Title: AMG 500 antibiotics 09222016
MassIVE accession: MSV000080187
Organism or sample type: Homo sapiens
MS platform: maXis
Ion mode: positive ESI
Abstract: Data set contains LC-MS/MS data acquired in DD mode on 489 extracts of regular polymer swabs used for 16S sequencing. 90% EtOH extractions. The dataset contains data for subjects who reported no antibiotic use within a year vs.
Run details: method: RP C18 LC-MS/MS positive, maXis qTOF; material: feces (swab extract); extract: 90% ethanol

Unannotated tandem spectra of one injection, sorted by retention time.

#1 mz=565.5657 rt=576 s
264.2711 : 71.3; 281.2993 : 21.9; 282.2811 : 100.0; 283.2928 : 12.1; 299.3029 : 17.2; 309.3273 : 18.7; 310.3125 : 78.5; 327.3321 : 16.0; 546.5239 : 11.9; 565.5703 : 57.0

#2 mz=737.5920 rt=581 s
283.2650 : 1.0; 284.2701 : 1.0; 735.4550 : 1.8; 737.5898 : 100.0

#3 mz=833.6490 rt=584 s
87.0396 : 1.6; 283.2726 : 1.9; 309.2743 : 3.4; 310.2864 : 2.2; 601.3775 : 1.6; 829.4620 : 1.6; 830.6384 : 2.1; 830.6883 : 2.4; 831.9971 : 1.7; 833.6440 : 100.0

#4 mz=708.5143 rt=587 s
383.1435 : 24.5; 439.2013 : 44.6; 495.2667 : 88.1; 496.2738 : 40.6; 497.2643 : 13.1; 551.3333 : 19.3; 552.3304 : 14.4; 607.3905 : 24.0; 663.4518 : 100.0; 664.4594 : 29.4

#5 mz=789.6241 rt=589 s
87.0440 : 1.0; 124.0879 : 2.6; 283.2612 : 0.9; 309.2813 : 2.3; 310.2788 : 0.9; 311.2951 : 0.9; 663.4551 : 1.2; 785.5930 : 1.3; 786.5928 : 0.9; 789.6215 : 100.0

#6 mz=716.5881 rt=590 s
111.0777 : 9.1; 133.1001 : 18.6; 187.1120 : 7.7; 203.1803 : 10.0; 215.1787 : 28.1; 321.2567 : 10.2; 339.2689 : 9.8; 414.3018 : 100.0; 415.3083 : 46.9; 713.5837 : 7.7

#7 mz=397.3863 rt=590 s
97.1024 : 9.8; 107.0912 : 12.1; 111.1132 : 27.5; 119.0932 : 15.2; 135.1178 : 26.1; 138.1404 : 11.0; 147.1135 : 22.8; 161.1352 : 31.2; 273.2679 : 16.6; 397.3841 : 100.0

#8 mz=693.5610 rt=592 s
283.2499 : 1.8; 285.2701 : 1.4; 374.3546 : 2.0; 476.2708 : 1.3; 529.3304 : 1.3; 663.4395 : 1.6; 677.5790 : 1.3; 690.4446 : 2.4; 691.4687 : 2.2; 693.5641 : 100.0

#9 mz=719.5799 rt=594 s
76.0442 : 2.1; 283.2708 : 4.2; 284.2672 : 2.1; 309.2794 : 3.9; 414.2980 : 6.8; 415.3048 : 4.6; 495.2625 : 1.9; 598.7565 : 2.2; 601.5620 : 1.9; 719.5795 : 100.0

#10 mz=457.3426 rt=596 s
81.0688 : 8.7; 158.0686 : 16.8; 184.1307 : 10.2; 227.1832 : 6.3; 271.2000 : 10.8; 287.1449 : 9.9; 411.2522 : 9.3; 455.1989 : 6.3; 455.4285 : 7.5; 457.3387 : 100.0

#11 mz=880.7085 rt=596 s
117.0895 : 7.2; 227.2018 : 28.0; 255.2327 : 71.6; 256.2368 : 19.7; 283.2658 : 97.3; 284.2687 : 18.5; 311.2945 : 26.0; 312.3015 : 7.9; 878.7259 : 8.1; 880.7059 : 100.0

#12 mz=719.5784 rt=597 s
117.0902 : 1.1; 283.2625 : 4.5; 284.2592 : 2.5; 309.2793 : 8.0; 310.2784 : 1.2; 311.2980 : 2.9; 663.4595 : 1.1; 704.8260 : 1.1; 717.5496 : 1.1; 719.5791 : 100.0

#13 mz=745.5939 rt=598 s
309.2784 : 2.1; 311.3014 : 1.3; 380.2561 : 0.8; 388.7570 : 0.7; 460.3282 : 0.6; 737.5065 : 0.6; 742.5321 : 0.9; 742.6148 : 0.8; 743.4272 : 0.6; 745.5953 : 100.0

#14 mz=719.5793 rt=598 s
283.2652 : 4.2; 284.2692 : 2.9; 309.2836 : 6.3; 311.2958 : 2.8; 312.2951 : 2.9; 414.3054 : 2.1; 415.3100 : 1.5; 672.3077 : 1.3; 717.5580 : 1.9; 719.5806 : 100.0

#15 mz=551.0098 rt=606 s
95.0105 : 27.1; 115.9620 : 25.7; 133.9735 : 58.3; 246.9249 : 30.7; 247.9333 : 40.6; 480.9917 : 44.7; 527.9933 : 62.9; 528.9888 : 30.1; 536.9977 : 100.0; 537.9972 : 48.8

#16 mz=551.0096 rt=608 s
95.0109 : 32.5; 115.9628 : 100.0; 133.9704 : 83.6; 247.9341 : 36.9; 321.9331 : 22.8; 471.9891 : 25.7; 526.9944 : 39.3; 527.9946 : 54.5; 536.9952 : 42.5; 537.9998 : 23.5

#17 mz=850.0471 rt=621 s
245.9417 : 12.9; 246.9235 : 8.9; 248.9188 : 8.0; 319.9357 : 5.5; 543.9590 : 5.1; 563.9656 : 5.7; 675.9829 : 7.8; 807.9982 : 100.0; 809.0148 : 17.3; 850.0491 : 14.0

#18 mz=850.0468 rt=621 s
243.9426 : 4.9; 245.9372 : 17.0; 246.9209 : 7.4; 248.9146 : 4.6; 339.9421 : 4.5; 543.9581 : 5.3; 675.9765 : 9.0; 807.9976 : 100.0; 809.0036 : 23.2; 850.0524 : 17.7

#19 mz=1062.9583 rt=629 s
321.9363 : 14.8; 565.9660 : 18.7; 657.9760 : 13.3; 789.9911 : 25.8; 977.9577 : 24.5; 995.9602 : 100.0; 996.9525 : 13.8; 1039.9337 : 70.1; 1040.9174 : 18.4; 1040.9625 : 17.7

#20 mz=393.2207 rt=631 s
113.9630 : 25.6; 149.0227 : 59.8; 207.0817 : 20.4; 325.1498 : 30.0; 327.1646 : 45.7; 329.1779 : 77.6; 347.1938 : 100.0; 348.1907 : 33.5; 349.1933 : 23.0; 365.1994 : 86.9

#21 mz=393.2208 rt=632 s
149.0276 : 43.1; 171.0462 : 21.0; 172.9857 : 23.6; 191.0581 : 20.6; 255.0757 : 21.0; 327.1625 : 42.7; 329.1769 : 45.7; 347.1866 : 100.0; 348.1864 : 30.0; 365.2026 : 25.9

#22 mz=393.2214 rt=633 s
149.0256 : 15.0; 307.1385 : 8.7; 327.1652 : 13.8; 329.1736 : 23.7; 345.1927 : 16.3; 347.1894 : 100.0; 348.1875 : 36.0; 348.8715 : 10.9; 365.1985 : 40.3; 366.1989 : 16.0

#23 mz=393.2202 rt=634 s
149.0232 : 37.6; 167.0316 : 16.8; 200.8929 : 16.2; 307.1426 : 15.6; 325.1438 : 29.1; 329.1825 : 22.6; 347.1869 : 100.0; 348.8802 : 22.1; 363.2131 : 23.5; 365.2148 : 22.6

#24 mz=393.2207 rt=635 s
149.0213 : 21.9; 284.9344 : 24.5; 327.1655 : 38.4; 328.1643 : 22.8; 329.1769 : 78.1; 345.1968 : 25.7; 347.1859 : 100.0; 349.2051 : 27.4; 365.1971 : 51.5; 366.2126 : 31.6

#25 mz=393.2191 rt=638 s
165.0393 : 17.5; 169.0398 : 15.9; 180.8916 : 16.6; 193.0688 : 18.5; 327.1658 : 37.6; 328.1644 : 21.0; 347.1885 : 100.0; 353.1668 : 15.6; 365.1939 : 25.2; 370.2230 : 17.2

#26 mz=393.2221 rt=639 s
219.0345 : 17.5; 325.1443 : 22.6; 327.1662 : 25.5; 329.1751 : 81.7; 334.8567 : 18.6; 347.1928 : 100.0; 348.1925 : 40.9; 348.8795 : 19.0; 365.1993 : 50.0; 370.2120 : 19.3

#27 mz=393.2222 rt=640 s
149.0233 : 30.3; 163.0081 : 18.4; 309.1466 : 22.2; 324.8692 : 18.4; 329.1713 : 18.8; 347.1883 : 100.0; 348.1923 : 71.2; 355.1891 : 22.2; 365.2028 : 48.4; 367.1951 : 16.2

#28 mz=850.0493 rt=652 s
175.9877 : 3.4; 245.9363 : 4.8; 247.9322 : 4.1; 248.9205 : 5.8; 563.9612 : 4.5; 675.9704 : 7.3; 808.0011 : 100.0; 809.0087 : 19.6; 809.9908 : 5.1; 850.0543 : 17.7

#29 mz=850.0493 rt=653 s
227.9233 : 5.3; 245.9395 : 10.6; 246.9230 : 3.9; 266.9283 : 4.4; 543.9631 : 3.9; 563.9608 : 4.1; 675.9721 : 8.4; 808.0019 : 100.0; 809.0005 : 21.6; 850.0497 : 14.7

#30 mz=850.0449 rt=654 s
212.9151 : 2.8; 245.9353 : 4.8; 246.9199 : 3.1; 319.9366 : 3.0; 451.9471 : 3.5; 675.9817 : 6.6; 695.9942 : 2.6; 808.0012 : 100.0; 809.0026 : 11.8; 850.0397 : 10.2

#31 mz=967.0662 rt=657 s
173.9910 : 12.5; 212.9143 : 12.1; 239.0952 : 13.8; 243.9418 : 11.8; 250.9078 : 20.4; 589.7268 : 13.1; 636.7787 : 12.8; 922.0189 : 100.0; 922.2186 : 12.1; 922.9973 : 26.3

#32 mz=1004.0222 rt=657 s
87.0570 : 19.2; 229.9273 : 12.8; 525.3744 : 8.3; 616.2625 : 8.6; 626.9108 : 8.6; 677.9857 : 10.8; 846.3595 : 8.3; 922.0320 : 15.6; 943.9927 : 100.0; 944.9961 : 21.7

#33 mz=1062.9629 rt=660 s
245.9382 : 14.9; 319.9310 : 14.7; 677.9715 : 15.8; 713.6860 : 10.1; 789.9943 : 22.4; 995.9600 : 66.4; 996.9699 : 13.2; 1013.9417 : 10.5; 1039.9469 : 100.0; 1040.9413 : 32.7

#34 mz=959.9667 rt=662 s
167.9424 : 22.7; 243.9535 : 20.9; 299.9561 : 18.2; 325.8211 : 14.6; 413.9267 : 14.6; 653.6328 : 18.6; 735.4875 : 20.9; 830.0637 : 14.6; 957.9950 : 100.0; 959.9760 : 44.1

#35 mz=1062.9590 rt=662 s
147.0671 : 21.4; 523.9424 : 26.7; 677.9892 : 26.3; 678.9846 : 37.8; 760.0836 : 19.8; 789.9802 : 27.1; 977.9495 : 21.8; 995.9609 : 50.4; 1039.9364 : 100.0; 1040.9449 : 76.3

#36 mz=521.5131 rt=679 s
151.9849 : 24.1; 238.9608 : 22.6; 251.2097 : 21.6; 340.9292 : 20.6; 442.4835 : 43.2; 451.4936 : 100.0; 470.7795 : 21.1; 477.8750 : 21.1; 498.4957 : 36.2; 507.4953 : 68.8

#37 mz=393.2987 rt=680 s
132.9869 : 5.0; 149.0232 : 17.6; 163.0038 : 4.4; 175.0161 : 4.6; 279.1673 : 5.2; 335.1940 : 4.7; 347.1911 : 9.0; 348.1827 : 15.1; 385.9867 : 5.2; 393.2969 : 100.0

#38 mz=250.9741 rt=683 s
115.9598 : 47.4; 133.9711 : 100.0; 151.9811 : 21.9; 174.9924 : 7.4; 182.0261 : 7.4; 209.1087 : 9.1; 228.9574 : 10.0; 233.1238 : 9.4; 235.1591 : 11.5; 245.9671 : 13.6

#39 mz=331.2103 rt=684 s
118.0952 : 15.9; 123.1160 : 15.6; 149.1299 : 13.0; 170.9391 : 13.3; 207.1241 : 21.1; 226.8990 : 17.4; 264.9464 : 13.7; 288.9614 : 13.0; 310.8373 : 14.1; 331.2079 : 100.0

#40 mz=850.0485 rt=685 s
183.9570 : 4.6; 245.9353 : 6.8; 543.9696 : 3.8; 583.9648 : 4.1; 655.9767 : 4.8; 675.9705 : 11.0; 807.9980 : 100.0; 809.0026 : 17.0; 810.0117 : 4.2; 850.0487 : 17.7

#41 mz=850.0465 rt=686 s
212.9168 : 4.2; 232.9191 : 3.3; 245.9383 : 6.5; 246.9219 : 9.3; 283.2641 : 3.3; 693.9803 : 4.5; 808.0002 : 100.0; 809.0026 : 19.5; 810.0081 : 3.9; 850.0458 : 13.7

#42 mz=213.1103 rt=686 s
83.0860 : 16.1; 83.9758 : 12.5; 149.9409 : 12.5; 162.9469 : 11.8; 167.9506 : 9.5; 170.9206 : 8.2; 189.0012 : 10.8; 190.9621 : 7.9; 197.1423 : 6.9; 213.1098 : 100.0

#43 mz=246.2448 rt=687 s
88.0744 : 20.6; 105.0681 : 8.2; 126.9848 : 6.0; 137.1305 : 6.7; 153.9572 : 5.5; 154.9856 : 6.5; 186.9473 : 7.7; 222.0258 : 8.2; 228.2311 : 6.5; 246.2427 : 100.0

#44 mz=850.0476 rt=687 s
243.9429 : 7.8; 245.9372 : 13.0; 246.9244 : 6.1; 523.9498 : 6.6; 543.9547 : 7.0; 563.9662 : 6.7; 675.9841 : 11.3; 807.9983 : 100.0; 809.0104 : 13.2; 850.0510 : 19.6

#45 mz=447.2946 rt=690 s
89.0610 : 5.6; 101.0616 : 5.8; 133.9691 : 5.6; 167.1921 : 5.4; 177.0462 : 6.7; 217.0151 : 5.8; 247.9079 : 6.6; 360.0576 : 9.9; 445.2816 : 14.6; 447.2926 : 100.0

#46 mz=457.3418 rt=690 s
84.9725 : 10.7; 95.0844 : 9.4; 115.9589 : 19.0; 226.9674 : 10.2; 234.1821 : 9.9; 245.9038 : 11.8; 289.1533 : 12.6; 334.7355 : 10.7; 371.0920 : 13.4; 457.3428 : 100.0

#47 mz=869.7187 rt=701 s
98.9839 : 100.0; 116.9940 : 8.7; 267.1731 : 20.6; 435.3597 : 27.0; 436.3647 : 6.2

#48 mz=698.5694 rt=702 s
98.9835 : 6.6; 177.1290 : 8.7; 191.1412 : 6.5; 213.1653 : 6.0; 283.2636 : 7.6; 323.2737 : 8.6; 324.2834 : 7.3; 341.2837 : 12.8; 416.3157 : 100.0; 417.3196 : 24.0

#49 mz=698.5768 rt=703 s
76.0378 : 7.7; 98.9842 : 5.7; 107.0861 : 6.2; 135.1161 : 9.9; 149.1380 : 6.6; 229.1982 : 5.0; 323.2739 : 8.0; 341.2867 : 13.1; 416.3170 : 100.0; 417.3233 : 18.0

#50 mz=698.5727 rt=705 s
76.0392 : 7.3; 98.9836 : 14.7; 133.0997 : 5.6; 147.1182 : 6.8; 283.2640 : 5.7; 323.2714 : 12.8; 341.2837 : 23.0; 342.2879 : 4.9; 416.3156 : 100.0; 417.3202 : 28.3

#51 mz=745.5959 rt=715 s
117.0983 : 2.1; 175.1236 : 2.9; 184.0766 : 4.2; 201.1156 : 2.3; 309.2895 : 2.7; 311.2942 : 2.3; 464.3018 : 2.1; 565.5455 : 2.5; 742.5457 : 2.0; 745.5964 : 100.0

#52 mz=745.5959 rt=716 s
98.9837 : 4.4; 117.0904 : 3.4; 184.0785 : 2.2; 310.2858 : 2.2; 311.2846 : 3.5; 336.2542 : 3.0; 447.3097 : 2.4; 464.2870 : 2.2; 582.5906 : 2.7; 745.5989 : 100.0

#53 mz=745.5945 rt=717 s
115.0786 : 2.6; 156.1010 : 2.0; 164.1051 : 2.0; 215.1269 : 2.3; 309.1295 : 2.1; 311.2498 : 3.8; 311.2867 : 3.4; 411.2697 : 2.2; 464.2848 : 2.2; 745.5981 : 100.0

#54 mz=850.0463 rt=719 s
245.9398 : 3.0; 246.9198 : 6.5; 451.9648 : 4.0; 523.4666 : 4.3; 675.9874 : 2.9; 808.0016 : 100.0; 809.0062 : 10.7; 809.9933 : 4.2; 846.5827 : 4.0; 850.0475 : 10.9

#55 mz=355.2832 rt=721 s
79.0523 : 4.6; 109.1003 : 4.0; 117.0754 : 5.7; 121.0985 : 4.2; 221.1556 : 4.5; 247.2480 : 4.7; 293.1693 : 4.2; 311.3275 : 4.2; 353.1909 : 10.1; 355.2844 : 100.0

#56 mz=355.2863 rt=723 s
121.1028 : 7.8; 133.9772 : 8.1; 152.1149 : 7.8; 164.1648 : 9.2; 229.1896 : 9.4; 307.2652 : 9.6; 339.1124 : 7.8; 339.3458 : 9.2; 353.1932 : 9.4; 355.2818 : 100.0

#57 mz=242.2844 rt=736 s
85.1021 : 5.9; 140.9049 : 7.6; 158.9697 : 10.7; 188.8498 : 5.9; 208.8805 : 5.1; 218.9875 : 8.2; 223.1632 : 7.9; 226.1744 : 7.6; 230.8701 : 11.0; 242.2866 : 100.0

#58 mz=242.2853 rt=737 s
85.1001 : 14.6; 142.1652 : 8.1; 157.9707 : 7.8; 158.9531 : 11.1; 178.9572 : 9.4; 196.9627 : 9.1; 206.1972 : 7.8; 218.8611 : 7.2; 228.8645 : 9.6; 242.2876 : 100.0

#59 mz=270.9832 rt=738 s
84.9613 : 14.4; 115.9592 : 17.1; 119.9578 : 18.9; 152.0640 : 16.2; 170.9852 : 14.9; 229.0122 : 16.2; 230.0197 : 15.8; 231.9542 : 20.3; 247.9675 : 100.0; 252.1871 : 15.3

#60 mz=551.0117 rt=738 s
95.0097 : 23.2; 115.9635 : 51.3; 133.9719 : 100.0; 151.9792 : 21.7; 247.9313 : 20.0; 471.9919 : 21.9; 526.9949 : 20.4; 527.9935 : 43.7; 537.0008 : 27.0; 537.4971 : 26.1

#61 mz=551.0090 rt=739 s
95.0100 : 39.6; 115.9615 : 100.0; 133.9720 : 93.5; 151.9818 : 33.9; 470.9827 : 30.9; 471.9808 : 40.7; 526.9866 : 37.2; 527.9960 : 76.1; 528.9925 : 26.8; 536.9984 : 71.5

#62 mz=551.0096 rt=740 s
115.9630 : 64.9; 117.9593 : 30.7; 133.9714 : 100.0; 151.9816 : 29.8; 471.9884 : 54.3; 526.9984 : 43.3; 527.9921 : 89.4; 528.9952 : 31.5; 536.9969 : 59.3; 537.5052 : 32.4

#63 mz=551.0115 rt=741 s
95.0108 : 42.5; 115.9635 : 100.0; 133.9722 : 69.6; 151.9793 : 25.6; 247.9359 : 35.1; 480.9909 : 60.1; 526.9892 : 27.7; 527.9964 : 74.2; 536.9924 : 67.8; 537.5068 : 33.8

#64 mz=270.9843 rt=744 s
89.0593 : 12.2; 110.0973 : 11.2; 115.9639 : 64.7; 132.9934 : 14.1; 134.9978 : 11.5; 157.0998 : 14.1; 170.9894 : 11.5; 205.9955 : 12.8; 229.9648 : 23.4; 247.9673 : 100.0

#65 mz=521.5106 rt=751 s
321.9317 : 14.6; 368.3688 : 19.9; 386.9899 : 17.6; 395.4856 : 31.5; 404.4730 : 19.0; 451.4933 : 60.1; 467.2920 : 13.4; 491.3207 : 24.7; 498.4975 : 100.0; 507.5003 : 58.1

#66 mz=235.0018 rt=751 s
99.9873 : 100.0; 117.9986 : 70.7; 136.0093 : 65.3; 154.0191 : 25.3; 170.9578 : 18.3; 188.9685 : 25.7; 206.9778 : 56.0; 207.0596 : 19.0; 211.9863 : 20.0; 229.9944 : 76.0

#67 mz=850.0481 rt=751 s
232.9231 : 4.7; 245.9369 : 6.1; 246.9219 : 8.0; 266.9300 : 5.3; 299.9317 : 7.7; 543.9681 : 9.8; 675.9765 : 4.8; 808.0016 : 100.0; 808.9987 : 19.4; 850.0571 : 19.3

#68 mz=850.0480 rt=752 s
232.9233 : 4.5; 319.9308 : 5.0; 391.9454 : 5.4; 563.9681 : 6.4; 564.9701 : 4.3; 675.9750 : 3.9; 693.9997 : 5.4; 808.0009 : 100.0; 809.0014 : 13.4; 850.0465 : 18.1

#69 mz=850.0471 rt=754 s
212.9165 : 5.9; 245.9326 : 5.3; 246.9283 : 5.1; 319.9345 : 5.9; 543.9656 : 6.8; 563.9855 : 5.3; 675.9806 : 13.5; 807.9984 : 100.0; 808.9987 : 16.9; 850.0507 : 17.8

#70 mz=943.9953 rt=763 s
237.0018 : 9.3; 369.8724 : 10.3; 429.8130 : 10.1; 499.6991 : 12.1; 671.6765 : 10.1; 768.3541 : 9.5; 819.6219 : 10.1; 839.7007 : 10.1; 922.0331 : 11.3; 943.9921 : 100.0

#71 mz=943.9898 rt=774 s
192.9196 : 11.8; 241.8027 : 10.8; 245.9815 : 12.4; 326.9631 : 14.6; 408.8514 : 13.4; 487.5911 : 13.1; 647.6436 : 11.1; 684.6688 : 11.8; 685.0142 : 10.8; 943.9893 : 100.0
